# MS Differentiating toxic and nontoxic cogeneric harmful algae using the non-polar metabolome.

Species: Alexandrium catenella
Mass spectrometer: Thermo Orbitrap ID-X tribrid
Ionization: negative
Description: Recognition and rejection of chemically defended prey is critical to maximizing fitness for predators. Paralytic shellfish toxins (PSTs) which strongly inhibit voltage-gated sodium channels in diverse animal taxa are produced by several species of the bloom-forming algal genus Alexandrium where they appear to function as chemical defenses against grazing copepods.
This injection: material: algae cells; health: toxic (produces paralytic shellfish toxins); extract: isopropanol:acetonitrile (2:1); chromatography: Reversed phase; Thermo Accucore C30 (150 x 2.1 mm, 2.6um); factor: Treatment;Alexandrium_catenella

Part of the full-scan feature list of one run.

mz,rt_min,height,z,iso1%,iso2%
341.269,1.83,8.3e4,-,-,-
608.380,1.84,4.2e5,1,44,-
571.288,1.84,1.8e5,1,28,-
857.433,1.84,1.1e5,1,58,-
507.274,1.85,1.9e5,-,-,-
299.099,1.85,1.2e5,-,-,-
671.200,1.85,1.1e5,-,-,-
564.375,1.86,4.2e5,1,26,-
861.410,1.86,1.3e5,-,-,-
576.375,1.86,1.0e5,-,-,-
707.161,1.86,9.9e4,-,-,-
909.449,1.86,8.9e4,-,-,-
485.283,1.86,8.3e4,-,-,-
535.313,1.86,7.0e4,-,-,-
861.434,1.87,2.2e5,1,43,-
519.274,1.87,8.6e4,-,-,-
898.972,1.87,8.1e4,-,-,-
651.026,1.87,7.3e4,-,-,-
441.265,1.88,7.1e4,-,-,-
159.975,1.90,1.9e5,-,-,-
1049.533,1.90,9.1e4,-,-,-
439.286,1.90,9.0e4,-,-,-
419.302,1.90,9.0e4,-,-,-
826.460,1.90,8.1e4,-,-,-
609.328,1.91,3.1e5,1,29,-
1263.360,1.91,1.6e5,1,99,50
629.225,1.91,1.3e5,-,-,-
979.381,1.91,1.1e5,1,56,-
295.228,1.91,1.0e5,-,-,-
713.503,1.91,7.8e4,-,-,-
351.008,1.91,7.5e4,-,-,-
523.002,1.91,7.1e4,-,-,-
427.286,1.91,1.8e5,1,37,-
711.487,1.91,1.1e5,-,-,-
889.442,1.91,9.8e4,-,-,-
397.238,1.92,1.6e5,-,-,-
353.215,1.92,1.4e5,1,27,-
783.162,1.92,1.4e5,1,37,-
455.244,1.92,1.2e5,-,-,-
743.347,1.92,9.4e4,-,-,-
659.155,1.92,7.7e4,-,-,-
891.457,1.92,7.4e4,1,64,-
963.386,1.93,4.1e5,1,64,16
737.172,1.93,2.4e5,1,49,-
383.223,1.93,2.2e5,1,27,-
679.407,1.93,1.4e5,1,45,-
439.126,1.93,1.2e5,-,-,-
681.419,1.93,1.1e5,-,-,-
699.357,1.93,1.0e5,1,59,-
1293.371,1.93,9.2e4,1,128,67
721.451,1.93,8.0e4,-,-,-
349.205,1.93,7.9e4,-,-,-
747.409,1.93,7.6e4,-,-,-
1247.366,1.93,7.2e4,1,83,73
373.111,1.94,4.1e5,-,-,-
264.161,1.94,1.8e5,-,-,-
483.274,1.94,1.7e5,1,19,-
170.833,1.94,1.7e5,-,-,-
707.435,1.94,1.2e5,-,-,-
168.836,1.94,1.2e5,-,-,-
581.300,1.94,8.0e4,-,-,-
536.345,1.95,3.3e5,1,30,-
969.556,1.95,3.0e5,1,65,21
672.185,1.95,2.8e5,1,18,-
897.372,1.95,2.0e5,1,66,-
407.187,1.95,1.9e5,1,26,-
343.227,1.95,1.3e5,-,-,-
297.222,1.95,8.4e4,-,-,-
268.986,1.95,8.3e4,-,-,-
1299.540,1.96,2.5e5,1,81,49
242.987,1.96,7.0e4,-,-,-
467.014,1.96,7.0e4,-,-,-
1158.552,1.97,2.1e5,1,77,40
402.114,1.97,1.9e5,1,24,-
588.375,1.97,1.4e5,-,-,-
368.998,1.97,7.2e4,-,-,-
828.567,1.98,4.2e5,1,47,12
670.339,1.98,7.8e4,-,-,-
718.953,1.98,7.5e4,-,-,-
1051.549,1.98,7.3e4,1,79,-
255.208,1.98,7.3e4,-,-,-
664.323,1.98,7.0e4,-,-,-
888.969,1.99,1.1e5,-,-,-
569.022,1.99,9.5e4,-,-,-
474.332,1.99,7.3e4,-,-,-
524.337,2.00,3.8e5,1,37,32
544.290,2.00,2.0e5,1,30,-
447.064,2.00,1.0e5,-,-,-
648.344,2.00,8.9e4,-,-,-
476.302,2.01,4.4e5,1,24,-
1654.087,2.01,1.4e5,1,82,-
1795.077,2.01,1.1e5,1,96,104
1091.719,2.01,1.1e5,1,69,-
1513.099,2.01,9.9e4,1,113,57
659.118,2.01,9.6e4,-,-,-
430.297,2.01,9.0e4,-,-,-
718.954,2.01,7.7e4,-,-,-
1480.400,2.01,7.1e4,2,111,-
771.396,2.02,8.2e4,1,66,-
381.231,2.03,4.2e5,1,15,-
709.384,2.03,3.6e5,-,-,-
720.400,2.03,2.1e5,1,41,-
1305.710,2.03,1.9e5,2,92,-
990.532,2.03,1.5e5,2,142,-
1550.894,2.03,1.5e5,2,104,-
417.211,2.03,1.4e5,-,-,-
659.401,2.03,1.2e5,1,29,-
506.306,2.03,9.5e4,-,-,-
1235.215,2.03,8.8e4,2,151,-
1621.891,2.03,7.3e4,-,-,-
629.348,2.03,2.8e5,1,44,-
395.244,2.03,2.0e5,1,34,-
692.459,2.03,1.9e5,1,44,-
429.286,2.03,1.6e5,-,-,-
689.247,2.03,1.2e5,1,58,-
397.332,2.03,1.0e5,-,-,-
717.422,2.03,1.0e5,1,67,-
618.385,2.03,9.0e4,-,-,-
1937.069,2.03,8.4e4,-,-,-
297.244,2.03,7.6e4,-,-,-
213.015,2.03,7.0e4,-,-,-
413.270,2.04,1.3e5,-,-,-
354.301,2.04,1.0e5,-,-,-
239.060,2.04,1.0e5,-,-,-
887.481,2.04,9.6e4,-,-,-
785.410,2.04,7.9e4,-,-,-
450.359,2.04,7.9e4,-,-,-
580.339,2.05,1.9e5,1,40,-
743.341,2.05,1.4e5,1,44,-
710.387,2.05,1.1e5,-,-,-
705.241,2.05,1.1e5,1,64,-
244.986,2.05,9.5e4,-,-,-
226.995,2.06,1.0e5,-,-,-
1128.541,2.06,8.3e4,-,-,-
497.322,2.06,7.8e4,-,-,-
569.022,2.06,7.5e4,-,-,-
257.213,2.07,2.0e5,-,-,-
734.185,2.07,1.8e5,1,40,-
1103.639,2.07,1.1e5,-,-,-
807.510,2.07,9.9e4,-,-,-
1665.958,2.07,9.4e4,-,-,-
493.070,2.07,8.2e4,-,-,-
425.258,2.08,3.8e5,1,25,-
683.199,2.08,3.8e5,1,51,-
408.991,2.08,8.5e4,-,-,-
963.496,2.08,8.5e4,-,-,-
768.421,2.08,7.8e4,-,-,-
699.357,2.08,7.0e4,-,-,-
469.285,2.09,3.7e5,1,25,-
665.325,2.09,3.3e5,1,55,27
756.490,2.09,2.6e5,1,41,-
699.194,2.09,2.1e5,-,-,-
1083.490,2.09,1.9e5,1,91,-
773.414,2.09,1.4e5,1,38,-
1315.535,2.09,1.2e5,1,77,-
757.565,2.09,1.1e5,-,-,-
1272.536,2.09,1.1e5,-,-,-
367.231,2.09,9.9e4,-,-,-
401.254,2.09,8.8e4,-,-,-
1279.355,2.10,3.0e5,1,118,68
1113.464,2.10,3.0e5,1,88,-
939.383,2.10,2.6e5,1,62,-
513.311,2.10,1.8e5,-,-,-
381.247,2.10,1.7e5,-,-,-
688.180,2.10,1.6e5,-,-,-
531.319,2.10,1.5e5,-,-,-
790.511,2.10,1.2e5,1,56,-
374.239,2.10,1.2e5,-,-,-
847.452,2.10,1.1e5,1,57,-
419.295,2.10,9.2e4,-,-,-
675.150,2.10,9.1e4,-,-,-
421.239,2.10,9.0e4,-,-,-
875.444,2.10,8.3e4,-,-,-
615.044,2.10,8.1e4,-,-,-
447.027,2.10,7.7e4,-,-,-
799.157,2.10,7.4e4,-,-,-
375.236,2.11,3.6e5,1,28,-
707.161,2.11,2.6e5,1,58,-
401.235,2.11,2.6e5,-,-,-
610.473,2.11,2.3e5,-,-,-
859.450,2.11,2.1e5,1,65,-
401.164,2.11,2.1e5,-,-,-
363.221,2.11,1.0e5,-,-,-
300.992,2.11,8.6e4,-,-,-
458.162,2.12,1.7e5,-,-,-
172.830,2.12,1.5e5,-,-,-
168.836,2.12,1.5e5,-,-,-
879.478,2.12,1.4e5,1,73,-
775.431,2.12,1.2e5,-,-,-
156.981,2.12,1.1e5,-,-,-
841.438,2.12,1.1e5,1,67,-
700.197,2.12,1.0e5,1,49,-
400.239,2.12,7.7e4,-,-,-
1269.530,2.13,4.2e5,1,123,54
711.501,2.13,2.8e5,1,47,-
437.247,2.13,2.1e5,-,-,-
170.833,2.13,1.8e5,-,-,-
639.387,2.13,1.7e5,-,-,-
791.426,2.13,1.5e5,1,55,-
487.020,2.13,1.3e5,-,-,-
